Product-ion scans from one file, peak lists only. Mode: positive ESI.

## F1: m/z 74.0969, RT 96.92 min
<pre>
74.0965:0.25
46.0656:1.00
45.0579:0.07
44.0501:0.39
42.0335:0.03
</pre>

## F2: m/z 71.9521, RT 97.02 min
<pre>
71.9523:1.00
70.0644:0.08
57.0574:0.04
56.0491:0.07
55.9561:0.10
55.9344:0.08
44.0501:0.34
43.0419:0.05
42.0338:0.20
40.0678:0.01
</pre>

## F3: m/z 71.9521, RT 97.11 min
<pre>
71.9516:1.00
56.0495:0.08
55.9577:0.03
55.9338:0.03
44.0497:0.44
42.0367:0.13
</pre>

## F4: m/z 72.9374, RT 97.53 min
<pre>
72.9371:1.00
55.9345:0.74
45.0342:0.13
43.0548:0.05
43.0178:0.04
41.0382:0.03
</pre>

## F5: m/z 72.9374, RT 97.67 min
<pre>
72.9369:1.00
55.9350:0.84
46.0642:0.03
45.0341:0.10
44.0498:0.04
42.0331:0.04
</pre>

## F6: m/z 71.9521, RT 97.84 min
<pre>
71.9518:1.00
57.0573:0.04
56.9659:0.01
55.9569:0.07
55.9344:0.03
44.2089:0.02
44.0507:0.20
43.1603:0.05
42.0341:0.28
</pre>

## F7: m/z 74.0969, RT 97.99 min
<pre>
74.0966:0.19
46.0654:1.00
44.0501:0.30
</pre>

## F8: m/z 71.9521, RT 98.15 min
<pre>
71.9521:1.00
70.0647:0.01
55.9576:0.16
55.9335:0.10
44.0499:0.24
42.1995:0.02
42.0332:0.04
40.0897:0.02
</pre>

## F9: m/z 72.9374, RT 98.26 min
<pre>
72.9372:1.00
55.9347:0.97
46.0383:0.06
45.0339:0.20
44.0497:0.10
44.0135:0.09
43.0178:0.12
</pre>

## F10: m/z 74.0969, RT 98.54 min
<pre>
74.0966:0.19
46.0655:1.00
45.0577:0.06
44.0500:0.33
</pre>

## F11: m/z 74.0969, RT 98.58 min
<pre>
74.0966:0.17
46.0656:1.00
45.0577:0.07
44.0501:0.32
</pre>

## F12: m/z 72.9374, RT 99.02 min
<pre>
72.9371:1.00
55.9347:0.88
46.0642:0.05
45.0337:0.16
44.0505:0.12
43.0419:0.05
43.0176:0.04
</pre>

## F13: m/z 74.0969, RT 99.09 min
<pre>
74.0965:0.19
46.0652:1.00
45.0572:0.04
44.0496:0.35
</pre>

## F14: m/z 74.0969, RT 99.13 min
<pre>
74.0968:0.18
46.0655:1.00
45.0577:0.06
44.0500:0.32
</pre>

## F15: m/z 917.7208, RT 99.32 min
<pre>
917.7182:1.00
854.7277:0.02
46.0655:0.30
</pre>

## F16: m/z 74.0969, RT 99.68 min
<pre>
74.0965:0.20
46.0655:1.00
44.0502:0.28
</pre>

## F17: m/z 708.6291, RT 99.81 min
<pre>
370.3513:0.04
369.3514:0.12
46.0654:1.00
</pre>

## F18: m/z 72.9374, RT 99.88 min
<pre>
72.9370:1.00
70.0644:0.04
55.9345:0.85
45.0338:0.20
44.0501:0.13
44.0128:0.04
42.0333:0.04
41.0388:0.04
</pre>

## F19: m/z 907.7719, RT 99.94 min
<pre>
907.7704:1.00
625.5155:0.03
46.0654:0.01
</pre>

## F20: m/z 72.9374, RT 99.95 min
<pre>
72.9372:1.00
56.9632:0.04
55.9344:0.84
55.0533:0.04
45.0340:0.20
45.0152:0.04
43.0368:0.05
43.0190:0.04
42.0340:0.07
41.0379:0.07
</pre>

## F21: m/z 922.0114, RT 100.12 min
<pre>
922.0079:1.00
433.9317:0.01
</pre>

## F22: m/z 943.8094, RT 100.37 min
<pre>
943.8072:0.21
880.7429:0.12
60.0804:0.04
47.0695:0.05
46.0655:1.00
</pre>

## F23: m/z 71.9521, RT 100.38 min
<pre>
71.9520:1.00
55.9552:0.07
55.9349:0.20
55.0541:0.01
44.0502:0.41
43.0287:0.06
42.0343:0.12
40.0193:0.01
</pre>

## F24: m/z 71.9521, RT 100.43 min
<pre>
71.9521:1.00
57.0579:0.11
55.9569:0.16
55.9342:0.02
44.0504:0.65
42.0338:0.35
</pre>

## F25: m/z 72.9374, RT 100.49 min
<pre>
72.9371:1.00
56.0495:0.03
55.9348:0.77
45.0346:0.19
45.0159:0.06
44.0492:0.05
43.0346:0.04
43.0183:0.07
41.0392:0.08
</pre>

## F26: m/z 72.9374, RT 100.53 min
<pre>
72.9369:0.95
55.9346:1.00
46.0647:0.03
45.0340:0.06
43.0552:0.03
43.0179:0.08
42.0343:0.04
41.0386:0.13
</pre>

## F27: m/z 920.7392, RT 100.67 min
<pre>
920.7372:1.00
615.4942:0.01
577.5073:0.01
547.4443:0.01
481.3843:0.01
201.1642:0.01
201.0991:0.01
193.0985:0.01
179.1387:0.01
111.0794:0.01
97.1035:0.01
74.0970:0.01
46.0653:0.02
</pre>

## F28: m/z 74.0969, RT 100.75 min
<pre>
74.0968:0.19
46.0655:1.00
45.0580:0.03
44.0503:0.30
</pre>

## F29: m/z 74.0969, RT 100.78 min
<pre>
74.0964:0.18
46.0656:1.00
45.0580:0.03
44.0500:0.37
</pre>

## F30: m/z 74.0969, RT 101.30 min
<pre>
74.0967:0.13
46.0656:1.00
45.0579:0.03
44.0501:0.25
</pre>

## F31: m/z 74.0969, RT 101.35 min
<pre>
74.0965:0.17
46.0655:1.00
45.0575:0.07
44.0499:0.29
</pre>

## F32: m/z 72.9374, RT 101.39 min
<pre>
72.9370:0.70
58.0640:0.03
55.9342:1.00
55.0543:0.07
45.0342:0.16
43.0196:0.07
41.0399:0.04
</pre>

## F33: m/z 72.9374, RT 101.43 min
<pre>
72.9371:0.88
55.9346:1.00
46.0649:0.06
45.0341:0.20
43.0177:0.03
41.0388:0.06
</pre>

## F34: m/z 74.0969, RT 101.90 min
<pre>
74.0964:0.18
46.0656:1.00
44.0501:0.20
</pre>

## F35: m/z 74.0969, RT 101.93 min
<pre>
74.0969:0.23
46.0657:1.00
45.0581:0.04
44.0501:0.33
</pre>

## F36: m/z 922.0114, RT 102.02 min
<pre>
922.0081:1.00
74.0969:0.01
47.0681:0.01
46.0655:0.01
</pre>

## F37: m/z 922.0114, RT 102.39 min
<pre>
922.0099:1.00
639.4899:0.01
319.2228:0.01
60.0794:0.01
46.0650:0.01
</pre>

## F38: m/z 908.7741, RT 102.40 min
<pre>
908.7737:1.00
605.5443:0.01
604.5286:0.01
589.4807:0.01
259.2088:0.01
</pre>

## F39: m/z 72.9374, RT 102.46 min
<pre>
72.9368:0.76
57.0570:0.11
55.9557:0.04
55.9346:1.00
45.0344:0.42
44.0497:0.09
44.0126:0.03
43.0176:0.09
</pre>

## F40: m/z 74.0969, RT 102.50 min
<pre>
74.0969:0.21
46.0656:1.00
45.0582:0.07
44.0502:0.37
</pre>

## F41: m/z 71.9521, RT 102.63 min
<pre>
71.9522:1.00
56.0508:0.13
55.9560:0.13
55.9338:0.08
55.0539:0.06
44.0499:0.50
42.0348:0.27
41.0385:0.09
40.1327:0.02
</pre>

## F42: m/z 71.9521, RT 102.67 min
<pre>
71.9520:1.00
56.2622:0.02
55.9567:0.08
55.9334:0.04
55.0553:0.04
44.0498:0.37
42.0337:0.11
</pre>

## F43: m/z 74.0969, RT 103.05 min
<pre>
74.0969:0.21
46.0654:1.00
45.0580:0.04
44.0501:0.26
</pre>

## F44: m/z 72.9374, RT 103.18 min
<pre>
72.9372:1.00
55.9349:0.91
45.0345:0.10
41.0387:0.20
</pre>

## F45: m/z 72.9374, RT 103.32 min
<pre>
72.9370:1.00
71.0489:0.05
57.0326:0.04
55.9345:0.90
45.0341:0.45
43.0181:0.06
42.0341:0.04
41.0382:0.08
</pre>

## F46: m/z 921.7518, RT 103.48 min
<pre>
921.7494:1.00
639.4934:0.02
625.5209:0.01
321.9231:0.01
319.2259:0.01
46.0656:0.03
</pre>

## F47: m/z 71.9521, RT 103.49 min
<pre>
71.9517:1.00
57.0551:0.01
56.1723:0.03
56.0481:0.01
55.9574:0.19
55.9343:0.13
44.0499:0.18
42.0348:0.18
41.0389:0.06
40.0095:0.02
</pre>

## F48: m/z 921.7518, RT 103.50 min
<pre>
921.7497:1.00
789.9897:0.01
784.6437:0.01
782.5418:0.01
677.9825:0.01
639.4926:0.01
487.0742:0.01
309.2049:0.01
74.0971:0.01
46.0651:0.02
</pre>

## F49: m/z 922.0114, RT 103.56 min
<pre>
922.0084:1.00
770.3214:0.01
319.2224:0.01
57.0694:0.01
46.0648:0.01
</pre>

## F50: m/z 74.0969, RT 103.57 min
<pre>
74.0966:0.18
46.0655:1.00
45.0573:0.04
44.0501:0.36
</pre>

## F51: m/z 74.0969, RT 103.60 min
<pre>
74.0966:0.15
46.0655:1.00
45.0576:0.03
44.0500:0.20
</pre>

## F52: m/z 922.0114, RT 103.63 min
<pre>
922.0078:1.00
789.9861:0.01
769.5865:0.01
606.4598:0.01
46.0653:0.01
</pre>

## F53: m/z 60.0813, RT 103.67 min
<pre>
60.0813:0.11
45.0578:0.43
44.0500:1.00
43.0183:0.04
</pre>

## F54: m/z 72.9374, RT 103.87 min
<pre>
72.9370:1.00
55.9344:0.79
46.0639:0.05
45.0525:0.03
45.0338:0.14
45.0149:0.03
44.0499:0.05
41.0378:0.03
</pre>

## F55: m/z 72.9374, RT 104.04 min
<pre>
72.9372:0.98
57.0339:0.05
55.9347:1.00
45.0329:0.04
44.0141:0.04
43.0177:0.12
</pre>

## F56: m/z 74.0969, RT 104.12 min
<pre>
74.0961:0.22
46.0655:1.00
45.0575:0.05
44.0500:0.30
</pre>

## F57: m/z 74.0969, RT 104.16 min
<pre>
74.0960:0.20
46.0654:1.00
45.0577:0.05
44.0499:0.33
</pre>

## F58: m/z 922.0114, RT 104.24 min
<pre>
922.0085:1.00
229.9207:0.01
46.0659:0.02
</pre>

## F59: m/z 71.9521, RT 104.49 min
<pre>
71.9516:1.00
70.0636:0.06
56.0497:0.11
55.9360:0.08
54.0348:0.11
44.0497:0.37
42.1951:0.01
42.0332:0.08
40.2209:0.01
</pre>

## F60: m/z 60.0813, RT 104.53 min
<pre>
60.0810:0.14
45.0580:0.24
44.0500:1.00
43.0184:0.04
42.0346:0.04
</pre>

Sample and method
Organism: Homo sapiens
Acquired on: 6545 Q-TOF LC/MS
Study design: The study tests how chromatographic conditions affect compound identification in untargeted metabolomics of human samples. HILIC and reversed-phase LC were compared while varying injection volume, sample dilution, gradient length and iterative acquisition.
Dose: 15 uL injection
Dataset: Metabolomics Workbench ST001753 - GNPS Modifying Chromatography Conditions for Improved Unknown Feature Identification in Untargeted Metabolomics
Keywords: GNPS
